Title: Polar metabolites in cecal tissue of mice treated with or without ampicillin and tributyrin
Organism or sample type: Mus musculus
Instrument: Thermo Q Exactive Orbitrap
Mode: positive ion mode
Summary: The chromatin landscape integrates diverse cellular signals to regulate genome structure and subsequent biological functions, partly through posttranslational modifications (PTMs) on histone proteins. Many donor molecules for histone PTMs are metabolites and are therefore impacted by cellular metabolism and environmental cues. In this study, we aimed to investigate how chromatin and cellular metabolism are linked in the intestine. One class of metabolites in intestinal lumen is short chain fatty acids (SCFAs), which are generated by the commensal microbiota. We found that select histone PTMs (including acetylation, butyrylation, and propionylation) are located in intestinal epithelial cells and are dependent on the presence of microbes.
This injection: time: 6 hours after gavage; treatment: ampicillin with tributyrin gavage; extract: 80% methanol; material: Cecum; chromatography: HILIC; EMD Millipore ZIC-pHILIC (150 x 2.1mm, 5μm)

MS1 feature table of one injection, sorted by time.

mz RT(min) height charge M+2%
462.234 10.66 7.0e4 1 -
104.107 10.68 5.7e5 - -
213.123 10.68 4.9e5 - -
154.134 10.68 2.6e5 - -
252.049 10.68 2.3e5 - -
176.128 10.68 1.9e5 - -
315.158 10.68 1.9e5 - -
143.082 10.68 1.8e5 - -
235.081 10.68 1.4e5 - -
205.082 10.68 1.3e5 - -
219.097 10.68 1.3e5 - -
89.079 10.68 1.1e5 - -
153.041 10.68 1.1e5 - -
175.023 10.68 1.0e5 - -
236.073 10.68 1.0e5 - -
244.111 10.68 9.6e4 - -
262.069 10.68 9.2e4 - -
190.997 10.68 8.2e4 - -
232.040 10.68 7.8e4 - -
265.144 10.68 7.2e4 - -
296.258 10.68 6.2e4 - -
215.094 10.68 6.1e4 - -
277.095 10.68 6.0e4 - -
88.050 10.68 5.6e4 - -
103.050 10.68 5.6e4 - -
257.074 10.68 5.3e4 - -
631.124 10.69 7.8e4 1 7
220.106 10.71 3.2e5 - -
242.102 10.71 1.1e5 - -
144.150 10.71 1.1e5 - -
273.048 10.71 9.3e4 - -
106.050 10.71 6.2e4 - -
141.139 10.71 5.7e4 - -
95.060 10.75 1.8e5 - -
174.076 10.75 9.4e4 - -
341.174 10.75 9.3e4 - -
139.123 10.75 6.3e4 - -
168.149 10.75 5.8e4 - -
197.005 10.75 5.2e4 - -
84.081 10.78 4.9e5 - -
236.080 10.78 2.9e5 - -
72.981 10.78 2.1e5 - -
74.024 10.78 1.7e5 - -
100.039 10.78 9.0e4 - -
277.085 10.78 7.4e4 - -
212.978 10.78 6.3e4 - -
159.149 10.78 5.2e4 - -
168.065 10.81 2.2e5 - -
215.139 10.81 1.3e5 - -
180.087 10.81 9.1e4 - -
150.076 10.81 8.9e4 - -
265.155 10.81 7.9e4 - -
303.071 10.81 7.2e4 - -
167.013 10.81 7.2e4 - -
175.108 10.81 6.8e4 - -
169.134 10.81 6.0e4 - -
473.218 10.82 1.9e5 1 5
160.108 10.84 3.4e5 - -
237.112 10.84 1.6e5 - -
240.109 10.84 1.3e5 - -
208.064 10.84 8.7e4 - -
144.927 10.84 5.7e4 - -
131.118 10.84 5.0e4 - -
175.058 10.87 2.0e5 - -
64.016 10.87 1.0e5 - -
265.112 10.87 1.0e5 - -
192.123 10.87 8.9e4 - -
89.071 10.87 7.3e4 - -
245.161 10.87 7.2e4 - -
221.092 10.87 6.0e4 - -
151.035 10.87 5.6e4 - -
146.027 10.87 5.2e4 - -
114.091 10.91 3.0e5 - -
103.086 10.91 1.5e5 - -
142.134 10.91 1.3e5 - -
145.097 10.91 1.1e5 - -
151.096 10.91 9.3e4 - -
78.956 10.91 8.9e4 - -
125.107 10.91 8.2e4 - -
278.065 10.91 8.2e4 - -
215.103 10.91 7.8e4 - -
198.171 10.91 5.3e4 - -
115.086 10.91 5.1e4 - -
445.165 10.91 1.7e5 - -
149.074 10.94 2.6e5 - -
271.140 10.94 2.3e5 - -
176.092 10.94 1.9e5 - -
242.115 10.94 1.7e5 - -
158.081 10.94 1.5e5 - -
94.065 10.94 1.2e5 - -
209.092 10.94 5.6e4 - -
519.114 10.94 5.6e4 1 -
126.091 11.00 4.8e5 - -
194.129 11.00 3.1e5 - -
83.085 11.00 2.2e5 - -
55.054 11.00 1.8e5 - -
461.139 11.01 1.3e5 1 -
231.134 11.03 3.7e5 - -
116.111 11.03 2.9e5 - -
138.053 11.03 2.7e5 - -
166.086 11.19 2.2e5 - -
150.058 11.19 2.0e5 - -
229.155 11.23 6.4e5 - -
131.118 11.26 2.7e5 - -
217.155 11.26 1.1e5 - -
116.111 11.26 1.0e5 - -
589.173 11.26 1.6e5 1 -
517.169 11.26 1.3e5 1 -
130.159 11.29 3.5e5 - -
144.048 11.29 3.1e5 - -
150.058 11.29 2.5e5 - -
128.071 11.29 2.2e5 - -
119.016 11.29 2.1e5 - -
190.144 11.29 2.0e5 - -
111.092 11.29 1.5e5 - -
127.123 11.29 1.5e5 - -
150.113 11.29 1.4e5 - -
205.118 11.29 9.3e4 - -
605.147 11.30 7.9e4 1 8
158.092 11.32 6.9e5 1 -
186.087 11.32 5.5e5 - -
312.111 11.32 4.4e5 1 -
128.118 11.32 4.0e5 - -
83.060 11.32 2.9e5 - -
194.118 11.32 2.8e5 - -
175.108 11.32 2.4e5 - -
252.049 11.32 2.1e5 - -
251.054 11.32 2.1e5 - -
64.016 11.32 2.0e5 - -
140.082 11.32 2.0e5 - -
244.079 11.32 1.6e5 - -
260.053 11.32 1.6e5 - -
208.048 11.32 1.6e5 - -
243.095 11.32 1.5e5 - -
117.102 11.32 1.4e5 - -
129.102 11.32 1.4e5 - -
127.087 11.32 1.3e5 - -
189.135 11.32 1.2e5 - -
172.144 11.32 1.2e5 - -
84.081 11.32 1.0e5 - -
188.092 11.32 9.8e4 - -
196.145 11.32 9.6e4 - -
98.096 11.32 9.2e4 - -
109.076 11.32 9.0e4 - -
195.123 11.32 8.9e4 - -
168.096 11.32 8.3e4 - -
180.123 11.32 7.8e4 - -
223.155 11.32 7.4e4 - -
240.142 11.32 7.0e4 - -
84.056 11.32 6.3e4 - -
195.088 11.32 6.1e4 - -
193.095 11.32 5.7e4 - -
199.143 11.32 5.7e4 - -
488.178 11.33 1.1e5 1 5
134.118 11.35 5.4e5 - -
107.052 11.35 5.3e5 - -
277.089 11.35 3.8e5 - -
61.040 11.35 3.6e5 - -
192.074 11.35 3.0e5 - -
88.087 11.35 2.6e5 - -
204.087 11.35 2.5e5 - -
293.063 11.35 2.3e5 - -
163.133 11.35 2.2e5 - -
99.092 11.35 1.6e5 - -
226.155 11.35 1.4e5 - -
170.129 11.35 1.4e5 - -
305.134 11.35 1.4e5 - -
115.086 11.35 1.1e5 - -
139.119 11.35 1.0e5 - -
131.082 11.35 8.1e4 - -
205.082 11.35 6.5e4 - -
173.140 11.35 6.5e4 - -
206.129 11.35 5.9e4 - -
176.092 11.35 5.8e4 - -
305.084 11.35 5.8e4 - -
76.039 11.35 5.6e4 - -
538.205 11.36 6.5e4 1 -
378.133 11.39 1.7e5 - -
99.055 11.39 1.3e5 - -
343.090 11.39 8.5e4 - -
87.063 11.39 7.9e4 - -
171.090 11.39 7.6e4 - -
232.041 11.39 6.4e4 - -
216.067 11.39 5.7e4 - -
328.223 11.39 5.5e4 - -
124.087 11.42 3.8e5 - -
301.179 11.42 2.5e5 - -
327.116 11.42 1.6e5 - -
95.060 11.42 1.5e5 - -
238.111 11.42 1.3e5 - -
199.091 11.42 9.6e4 - -
241.079 11.42 9.5e4 - -
142.086 11.42 8.8e4 - -
181.097 11.42 7.4e4 - -
94.930 11.42 6.8e4 - -
174.124 11.42 6.8e4 - -
242.115 11.42 6.8e4 - -
189.102 11.42 6.1e4 - -
144.113 11.42 5.7e4 - -
102.066 11.42 5.4e4 - -
